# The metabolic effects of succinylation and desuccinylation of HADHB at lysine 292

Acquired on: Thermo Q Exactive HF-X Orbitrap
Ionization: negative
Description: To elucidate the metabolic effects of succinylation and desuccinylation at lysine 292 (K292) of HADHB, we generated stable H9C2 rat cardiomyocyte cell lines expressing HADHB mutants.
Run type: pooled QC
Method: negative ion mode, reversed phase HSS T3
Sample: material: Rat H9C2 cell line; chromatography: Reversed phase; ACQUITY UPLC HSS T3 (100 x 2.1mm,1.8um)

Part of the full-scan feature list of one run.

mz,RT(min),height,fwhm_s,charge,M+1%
407.256,8.78,7.8e5,7,-,-
871.696,8.78,7.1e5,6,-,-
242.966,8.78,5.6e5,13,-,-
184.885,8.79,3.6e6,10,-,-
842.596,8.79,2.4e6,6,-,-
183.004,8.79,2.3e6,34,-,-
687.544,8.79,2.2e6,6,1,42
94.980,8.79,1.4e6,9,-,-
778.562,8.79,1.4e6,6,1,54
830.592,8.79,7.1e5,6,-,-
814.561,8.79,6.9e5,5,-,-
554.347,8.79,5.4e5,6,-,-
867.594,8.79,4.9e5,3,-,-
148.043,8.79,4.6e5,20,-,-
164.071,8.81,3.5e6,22,-,-
737.536,8.81,1.8e6,7,-,-
225.933,8.81,8.4e5,28,-,-
852.606,8.81,4.6e5,4,-,-
346.056,8.82,1.4e6,31,-,-
194.877,8.82,1.0e6,4,-,-
196.875,8.82,5.9e5,4,-,-
192.880,8.82,5.6e5,6,-,-
230.217,8.83,5.8e5,39,-,-
259.022,8.83,4.5e5,4,-,-
172.830,8.84,1.2e6,7,-,-
137.986,8.84,7.1e5,12,-,-
188.881,8.84,5.0e5,13,-,-
170.833,8.85,1.6e6,7,-,-
168.835,8.85,1.1e6,5,-,-
267.233,8.85,6.3e5,15,-,-
314.946,8.85,5.3e5,14,-,-
258.987,8.85,4.6e5,22,-,-
115.919,8.87,9.9e5,7,-,-
379.314,8.87,9.9e5,15,-,-
323.027,8.87,6.4e5,25,-,-
362.050,8.87,4.3e5,4,-,-
197.808,8.88,3.7e6,7,-,-
134.893,8.88,3.2e6,5,-,-
99.925,8.88,3.0e6,9,-,-
195.810,8.88,2.7e6,7,-,-
179.909,8.88,1.8e6,5,-,-
192.957,8.88,1.5e6,16,-,-
153.867,8.88,1.3e6,5,-,-
155.865,8.88,1.0e6,5,-,-
198.931,8.88,9.1e5,18,-,-
257.819,8.88,8.0e5,7,-,-
156.943,8.88,7.0e5,9,-,-
179.840,8.88,6.9e5,4,-,-
177.844,8.88,6.4e5,7,-,-
611.947,8.88,6.2e5,11,-,-
392.119,8.88,5.4e5,24,-,-
203.885,8.88,4.7e5,19,-,-
214.905,8.88,4.7e5,13,-,-
173.117,8.88,4.5e5,7,-,-
174.933,8.88,4.5e5,4,-,-
146.965,8.89,5.2e6,13,-,-
177.912,8.89,4.6e6,5,-,-
202.957,8.89,1.6e6,9,-,-
199.804,8.89,1.5e6,7,-,-
136.891,8.89,1.3e6,5,-,-
523.942,8.89,8.9e5,27,-,-
199.962,8.89,8.5e5,6,-,-
219.854,8.89,7.7e5,10,-,-
255.822,8.89,7.5e5,7,-,-
141.935,8.89,7.4e5,11,-,-
154.974,8.89,7.0e5,23,-,-
221.852,8.89,6.3e5,8,-,-
157.862,8.89,4.7e5,5,-,-
294.480,8.90,3.0e6,17,2,22
273.474,8.90,1.9e6,22,-,-
216.853,8.90,1.1e6,7,-,-
215.198,8.90,9.1e5,68,-,-
156.924,8.90,8.8e5,19,-,-
174.886,8.90,8.6e5,9,-,-
161.913,8.90,5.5e5,6,-,-
171.946,8.90,4.7e5,5,-,-
243.899,8.90,4.4e5,5,-,-
283.469,8.90,4.4e5,24,-,-
119.946,8.92,1.0e6,10,-,-
236.887,8.92,6.6e5,9,-,-
506.917,8.92,5.9e5,23,-,-
201.905,8.92,5.6e5,8,-,-
135.970,8.92,4.8e5,10,-,-
131.915,8.92,4.6e5,9,-,-
169.050,8.92,4.5e5,16,-,-
232.869,8.92,4.3e5,4,-,-
262.959,8.93,5.3e5,13,-,-
154.927,8.94,2.1e6,59,-,-
257.239,8.94,8.2e5,34,-,-
96.962,8.94,7.2e5,12,-,-
627.920,8.94,6.1e5,19,-,-
282.966,8.95,2.6e6,20,-,-
102.055,8.97,1.1e6,50,-,-
116.917,8.97,8.1e5,7,-,-
181.008,8.98,5.8e6,36,-,-
211.905,8.98,7.2e5,20,-,-
158.846,8.98,5.0e5,33,-,-
396.982,8.98,4.9e5,10,-,-
374.915,8.98,4.6e5,7,-,-
111.044,8.98,4.5e5,16,-,-
